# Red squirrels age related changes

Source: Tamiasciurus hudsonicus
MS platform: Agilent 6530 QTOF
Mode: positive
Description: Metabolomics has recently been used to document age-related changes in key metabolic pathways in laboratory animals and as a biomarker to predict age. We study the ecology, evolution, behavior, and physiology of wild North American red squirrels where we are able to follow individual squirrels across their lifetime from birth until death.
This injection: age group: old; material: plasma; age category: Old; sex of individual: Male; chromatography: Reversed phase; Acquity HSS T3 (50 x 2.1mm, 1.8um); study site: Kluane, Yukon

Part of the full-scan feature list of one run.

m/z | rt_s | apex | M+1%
85.010 | 39 | 4.2e3 | -
136.027 | 39 | 1.6e4 | -
181.010 | 39 | 9.4e3 | -
150.055 | 39 | 6.4e3 | -
340.102 | 40 | 4.9e3 | -
129.046 | 40 | 3.1e3 | -
80.945 | 42 | 1.5e4 | -
74.021 | 42 | 1.1e4 | -
219.025 | 42 | 7.9e3 | -
169.054 | 42 | 4.8e3 | -
250.153 | 42 | 4.1e3 | -
76.072 | 42 | 3.4e3 | -
73.081 | 42 | 1.7e4 | -
162.050 | 42 | 1.2e4 | -
84.077 | 42 | 6.5e3 | -
196.860 | 42 | 3.5e3 | -
178.118 | 43 | 4.3e3 | 20
191.032 | 43 | 4.2e3 | -
132.983 | 43 | 3.8e3 | -
198.858 | 43 | 3.4e3 | -
190.990 | 43 | 1.0e4 | -
235.163 | 43 | 8.5e3 | -
212.972 | 43 | 2.8e3 | -
147.075 | 44 | 1.1e4 | -
156.041 | 44 | 3.8e3 | -
138.905 | 44 | 3.1e3 | -
163.113 | 44 | 2.8e3 | -
176.102 | 46 | 3.5e3 | -
215.015 | 47 | 5.1e3 | 12
236.149 | 48 | 6.4e3 | -
172.040 | 49 | 5.7e3 | -
125.986 | 49 | 3.6e3 | -
286.120 | 51 | 1.3e4 | -
174.075 | 52 | 1.5e4 | -
135.004 | 52 | 1.6e4 | -
164.920 | 52 | 4.3e3 | -
142.939 | 53 | 6.0e3 | -
162.052 | 53 | 4.4e3 | -
219.020 | 53 | 3.6e3 | -
143.110 | 53 | 3.0e3 | -
254.124 | 53 | 1.4e4 | 14
55.055 | 53 | 1.3e4 | -
219.097 | 53 | 3.0e3 | -
170.078 | 54 | 3.0e3 | -
149.100 | 56 | 3.9e3 | -
139.050 | 56 | 1.8e4 | -
84.044 | 56 | 8.4e3 | -
267.059 | 56 | 4.8e3 | -
189.123 | 56 | 4.1e3 | -
245.076 | 56 | 3.6e3 | -
289.098 | 57 | 6.1e3 | -
245.079 | 57 | 3.2e3 | -
84.080 | 57 | 1.3e4 | 7
266.124 | 57 | 3.2e3 | -
176.096 | 57 | 3.1e3 | -
266.122 | 58 | 3.7e3 | -
91.039 | 58 | 3.9e3 | -
113.030 | 58 | 3.3e3 | -
296.128 | 58 | 2.8e3 | -
175.001 | 59 | 1.8e4 | -
298.086 | 59 | 3.5e3 | -
204.063 | 59 | 1.2e4 | -
172.041 | 59 | 9.0e3 | -
233.982 | 59 | 8.6e3 | -
56.050 | 59 | 3.7e3 | -
318.120 | 60 | 1.9e4 | 18
205.030 | 60 | 1.3e4 | -
286.099 | 60 | 6.7e3 | 15
166.061 | 60 | 5.7e3 | 18
110.013 | 60 | 4.8e3 | -
184.086 | 60 | 4.1e3 | -
102.056 | 60 | 3.1e3 | -
319.183 | 60 | 3.0e3 | -
123.045 | 60 | 2.9e3 | -
231.099 | 60 | 7.5e3 | -
305.208 | 60 | 3.8e3 | 21
116.107 | 61 | 4.3e3 | -
185.985 | 61 | 2.9e3 | -
154.045 | 61 | 2.9e3 | -
291.229 | 62 | 1.2e4 | 17
263.198 | 62 | 5.8e3 | 17
128.108 | 62 | 4.3e3 | -
233.010 | 63 | 7.2e3 | -
215.017 | 63 | 3.1e3 | -
156.069 | 65 | 5.1e3 | -
273.085 | 67 | 1.2e4 | 15
143.034 | 68 | 3.4e3 | -
202.109 | 68 | 2.9e3 | -
427.111 | 71 | 6.1e3 | 25
147.076 | 72 | 3.7e3 | -
172.979 | 72 | 3.0e3 | -
225.088 | 72 | 3.1e3 | -
152.035 | 73 | 1.1e4 | -
84.046 | 73 | 6.2e3 | -
148.099 | 74 | 7.1e3 | -
107.072 | 74 | 4.2e3 | -
290.136 | 75 | 7.0e3 | -
566.164 | 75 | 4.7e3 | 28
383.141 | 75 | 3.0e3 | -
114.058 | 76 | 3.8e3 | -
88.040 | 78 | 8.8e3 | -
204.128 | 78 | 3.0e3 | -
125.021 | 78 | 7.3e3 | -
123.045 | 80 | 6.0e3 | -
147.043 | 80 | 4.1e3 | -
258.119 | 80 | 2.8e3 | -
204.063 | 81 | 1.2e4 | 13
229.155 | 81 | 6.9e3 | -
450.162 | 81 | 5.7e3 | 30
147.073 | 81 | 4.4e3 | -
119.049 | 81 | 3.3e3 | -
101.023 | 81 | 3.3e3 | -
292.080 | 82 | 4.1e3 | -
158.003 | 82 | 2.9e3 | -
233.010 | 82 | 5.9e3 | -
120.996 | 82 | 3.0e3 | -
113.035 | 83 | 1.2e4 | -
245.076 | 83 | 5.2e3 | -
267.059 | 83 | 5.0e3 | -
221.092 | 84 | 6.7e3 | 23
298.084 | 85 | 1.2e4 | 19
127.037 | 87 | 5.8e3 | -
292.081 | 88 | 4.5e3 | -
69.070 | 91 | 6.6e3 | -
408.150 | 91 | 3.5e3 | -
307.044 | 92 | 1.1e4 | -
575.126 | 93 | 5.3e3 | -
158.117 | 95 | 1.0e4 | 12
198.110 | 95 | 4.0e3 | -
444.209 | 95 | 3.5e3 | -
134.107 | 97 | 1.7e4 | 6
164.074 | 102 | 1.2e4 | 11
276.104 | 102 | 2.9e3 | -
215.028 | 103 | 2.8e3 | -
222.086 | 103 | 3.7e3 | -
150.051 | 103 | 3.6e3 | -
130.070 | 104 | 6.0e3 | -
105.528 | 104 | 4.6e3 | -
175.049 | 104 | 9.0e3 | 11
237.087 | 105 | 3.7e3 | -
296.197 | 106 | 7.1e3 | 18
239.083 | 106 | 2.8e3 | -
186.112 | 107 | 3.0e3 | 16
293.244 | 108 | 6.2e3 | -
221.092 | 110 | 1.3e4 | -
223.087 | 110 | 8.7e3 | -
203.080 | 110 | 7.6e3 | 24
136.042 | 110 | 4.0e3 | -
443.129 | 111 | 6.1e3 | 20
552.180 | 112 | 5.5e3 | 28
372.143 | 113 | 5.1e3 | 20
428.263 | 114 | 3.4e3 | 28
230.097 | 114 | 2.9e3 | -
211.088 | 115 | 3.7e3 | -
58.066 | 116 | 2.9e3 | -
194.117 | 120 | 3.2e3 | -
126.974 | 120 | 3.1e3 | -
144.064 | 121 | 4.0e3 | -
97.969 | 121 | 3.1e3 | -
262.165 | 121 | 8.0e3 | 13
177.079 | 122 | 3.5e3 | -
230.136 | 123 | 2.8e3 | -
175.089 | 123 | 2.8e3 | -
174.113 | 124 | 5.0e3 | -
141.958 | 125 | 1.8e4 | -
258.120 | 127 | 3.8e3 | -
139.038 | 128 | 5.4e3 | -
169.048 | 128 | 5.0e3 | -
142.965 | 131 | 3.0e3 | -
237.086 | 132 | 3.5e3 | 24
229.062 | 133 | 2.9e3 | -
144.064 | 133 | 4.8e3 | -
94.065 | 133 | 2.8e3 | -
136.074 | 134 | 3.1e3 | -
289.090 | 135 | 6.2e3 | 16
125.986 | 136 | 1.5e4 | -
182.985 | 136 | 4.7e3 | -
322.122 | 137 | 4.7e3 | 23
172.977 | 139 | 8.1e3 | -
84.960 | 139 | 6.2e3 | -
151.096 | 140 | 5.2e3 | -
272.135 | 145 | 4.3e3 | -
127.075 | 146 | 3.9e3 | -
98.096 | 146 | 3.4e3 | -
381.123 | 147 | 9.1e3 | 25
116.107 | 147 | 3.5e3 | -
174.078 | 151 | 4.7e3 | -
204.007 | 153 | 2.8e3 | -
146.083 | 154 | 1.4e4 | -
118.054 | 154 | 4.7e3 | -
100.081 | 154 | 3.6e3 | -
103.023 | 154 | 1.1e4 | 9
534.165 | 154 | 7.0e3 | 40
331.131 | 154 | 5.1e3 | 23
210.016 | 154 | 4.9e3 | -
107.017 | 154 | 3.6e3 | -
148.042 | 155 | 4.1e3 | -
250.004 | 155 | 3.0e3 | -
298.079 | 156 | 3.4e3 | -
239.046 | 156 | 9.5e3 | -
237.051 | 156 | 7.3e3 | 17
84.930 | 158 | 5.0e3 | -
158.000 | 162 | 4.4e3 | -
126.972 | 163 | 3.1e3 | -
202.143 | 164 | 5.5e3 | -
132.101 | 164 | 4.7e3 | 13
118.086 | 165 | 5.7e3 | -
230.096 | 166 | 6.2e3 | -
126.975 | 166 | 3.3e3 | -
205.076 | 167 | 3.5e3 | -
366.126 | 171 | 1.4e4 | 19
232.154 | 171 | 1.1e4 | 16
227.066 | 172 | 2.8e3 | -
120.999 | 173 | 3.1e3 | -
225.043 | 174 | 1.7e4 | 9
207.033 | 174 | 9.2e3 | 15
242.070 | 174 | 8.1e3 | -
135.012 | 174 | 7.5e3 | -
471.062 | 174 | 7.4e3 | 19
193.017 | 174 | 3.9e3 | -
262.996 | 174 | 2.9e3 | -
132.000 | 174 | 4.2e3 | -
182.985 | 177 | 5.0e3 | -
203.081 | 178 | 5.4e3 | -
204.081 | 178 | 4.7e3 | 20
221.091 | 179 | 5.1e3 | -
158.003 | 179 | 4.8e3 | -
207.088 | 179 | 1.1e4 | -
222.091 | 181 | 4.3e3 | -
158.081 | 182 | 4.3e3 | -
180.063 | 182 | 4.5e3 | -
190.143 | 184 | 6.9e3 | 13
307.667 | 184 | 1.0e4 | 33
188.128 | 185 | 1.5e4 | 12
202.143 | 185 | 8.9e3 | -
100.112 | 185 | 8.5e3 | 10
97.969 | 189 | 3.1e3 | -
382.180 | 189 | 1.9e4 | 20
141.959 | 191 | 1.9e4 | -
171.063 | 191 | 4.1e3 | -
158.007 | 193 | 4.3e3 | -
200.072 | 193 | 2.8e3 | -
126.973 | 194 | 3.2e3 | -
144.101 | 198 | 3.9e3 | 16
474.261 | 202 | 4.5e3 | 28
129.537 | 203 | 4.1e3 | -
461.210 | 203 | 3.3e3 | -
150.053 | 203 | 3.1e3 | -
216.067 | 204 | 3.7e3 | 15
126.975 | 208 | 3.6e3 | 14
261.102 | 210 | 5.1e3 | 18
142.965 | 210 | 3.1e3 | -
157.084 | 212 | 1.1e4 | -
146.117 | 213 | 4.4e3 | 17
311.161 | 216 | 5.6e3 | 23
185.012 | 218 | 2.9e3 | -
129.055 | 219 | 1.8e4 | -
101.060 | 219 | 6.4e3 | -
113.523 | 219 | 3.0e3 | -
111.044 | 220 | 1.2e4 | -
228.082 | 220 | 5.4e3 | -
144.079 | 220 | 4.8e3 | -
195.122 | 220 | 4.2e3 | -
131.064 | 220 | 3.8e3 | -
243.055 | 220 | 3.5e3 | -
179.070 | 220 | 3.3e3 | -
161.085 | 221 | 8.0e3 | 14
159.091 | 221 | 1.1e4 | -
196.098 | 221 | 1.0e4 | -
146.061 | 221 | 9.9e3 | -
132.084 | 221 | 7.4e3 | -
130.064 | 221 | 5.6e3 | -
133.079 | 221 | 5.0e3 | -
230.080 | 221 | 3.9e3 | -
145.077 | 221 | 3.7e3 | -
433.166 | 221 | 3.5e3 | 37
147.061 | 222 | 9.9e3 | -
143.068 | 222 | 4.4e3 | -
118.081 | 222 | 4.1e3 | -
432.250 | 222 | 3.2e3 | -
382.180 | 223 | 6.5e3 | 27
312.131 | 225 | 3.2e3 | 22
199.059 | 226 | 4.0e3 | -
272.136 | 230 | 3.5e3 | -
139.073 | 231 | 7.0e3 | 13
197.128 | 232 | 5.2e3 | -
153.053 | 233 | 2.9e3 | -
59.050 | 234 | 3.2e3 | -
188.127 | 236 | 6.6e3 | -
118.086 | 237 | 4.5e3 | -
272.137 | 242 | 4.0e3 | 14
416.255 | 244 | 6.4e3 | 31
309.059 | 246 | 8.1e3 | 14
458.224 | 250 | 3.4e3 | 28
181.083 | 251 | 5.3e3 | -
172.977 | 252 | 8.8e3 | 11
247.144 | 252 | 8.0e3 | 20
187.094 | 254 | 5.5e3 | -
116.029 | 254 | 2.9e3 | -
236.128 | 256 | 1.2e4 | 17
227.090 | 257 | 3.6e3 | -
367.150 | 260 | 3.8e3 | 24
447.107 | 260 | 3.9e3 | 20
220.120 | 263 | 3.1e3 | -
189.019 | 264 | 6.1e3 | -
126.978 | 266 | 3.1e3 | -
181.046 | 266 | 3.1e3 | -
157.084 | 268 | 6.3e3 | -
146.062 | 269 | 4.5e3 | -
225.103 | 271 | 8.5e3 | 22
245.046 | 273 | 8.7e3 | -
223.065 | 273 | 5.0e3 | -
298.097 | 274 | 1.1e4 | 19
183.064 | 277 | 3.3e3 | -
248.119 | 280 | 7.1e3 | 24
246.170 | 280 | 7.0e3 | 21
532.266 | 280 | 5.1e3 | 30
227.090 | 281 | 4.0e3 | -
261.144 | 282 | 1.0e4 | 15
177.046 | 284 | 2.9e3 | -
129.055 | 285 | 4.4e3 | -
169.049 | 285 | 6.8e3 | -
166.052 | 286 | 4.2e3 | -
185.079 | 288 | 1.1e4 | -
145.085 | 290 | 3.7e3 | -
153.053 | 290 | 4.2e3 | -
226.108 | 294 | 1.2e4 | 19
105.034 | 296 | 1.1e4 | 10
261.041 | 297 | 1.8e4 | 12
239.149 | 297 | 7.9e3 | 13
239.062 | 297 | 4.3e3 | -
239.060 | 297 | 4.2e3 | -
130.159 | 298 | 1.3e4 | 10
256.085 | 298 | 3.2e3 | -
366.126 | 300 | 1.5e4 | 21
138.053 | 300 | 3.2e3 | -
183.099 | 301 | 4.3e3 | -
190.052 | 304 | 2.9e3 | -
126.976 | 307 | 3.8e3 | -
277.133 | 308 | 5.1e3 | 19
110.009 | 308 | 3.1e3 | -
275.139 | 309 | 3.4e3 | 25
295.130 | 310 | 9.7e3 | 21
197.079 | 312 | 2.8e3 | -
771.249 | 314 | 3.1e3 | 50
259.087 | 316 | 7.1e3 | 15
261.125 | 321 | 1.9e4 | 24
182.992 | 324 | 4.1e3 | -
273.077 | 328 | 4.5e3 | -
206.058 | 329 | 1.2e4 | -
93.055 | 329 | 1.1e4 | 9
274.083 | 329 | 4.5e3 | -
138.063 | 329 | 1.7e4 | -
120.053 | 330 | 1.6e4 | -
258.180 | 330 | 1.5e4 | 16
118.087 | 331 | 4.0e3 | -
197.089 | 332 | 5.7e3 | 12
211.103 | 333 | 2.8e3 | -
126.983 | 334 | 3.8e3 | -
110.016 | 337 | 3.1e3 | -
240.127 | 339 | 4.2e3 | -
155.073 | 340 | 6.7e3 | -
115.080 | 340 | 4.2e3 | -
218.144 | 340 | 3.6e3 | 19
200.134 | 340 | 5.0e3 | -
287.165 | 342 | 4.5e3 | 37
194.085 | 346 | 1.4e4 | -
76.042 | 346 | 4.6e3 | -
216.066 | 347 | 8.3e3 | 14
239.085 | 350 | 3.2e3 | -
169.085 | 352 | 4.8e3 | -
183.065 | 353 | 5.7e3 | -
514.256 | 354 | 6.0e3 | 35
260.162 | 355 | 7.2e3 | 15
158.005 | 358 | 4.4e3 | -
396.137 | 365 | 3.8e3 | 25
283.176 | 367 | 8.3e3 | 17
300.202 | 367 | 3.7e3 | 21
161.066 | 367 | 2.8e3 | -
225.077 | 368 | 3.3e3 | -
81.035 | 372 | 3.5e3 | -
155.071 | 373 | 8.6e3 | 12
211.098 | 374 | 3.1e3 | -
116.030 | 375 | 3.7e3 | -
595.383 | 377 | 3.1e3 | -
507.329 | 377 | 2.9e3 | -
143.034 | 377 | 3.4e3 | -
203.140 | 387 | 8.0e3 | -
255.077 | 387 | 3.5e3 | -
233.093 | 387 | 8.4e3 | 19
113.027 | 387 | 3.8e3 | -
137.061 | 388 | 1.9e4 | 11
155.071 | 388 | 5.9e3 | 11
398.185 | 389 | 2.8e3 | -
213.076 | 389 | 4.4e3 | -
160.134 | 390 | 1.8e4 | 10
317.140 | 390 | 3.1e3 | -
385.127 | 390 | 7.0e3 | 18
114.128 | 390 | 5.8e3 | -
380.171 | 390 | 4.5e3 | -
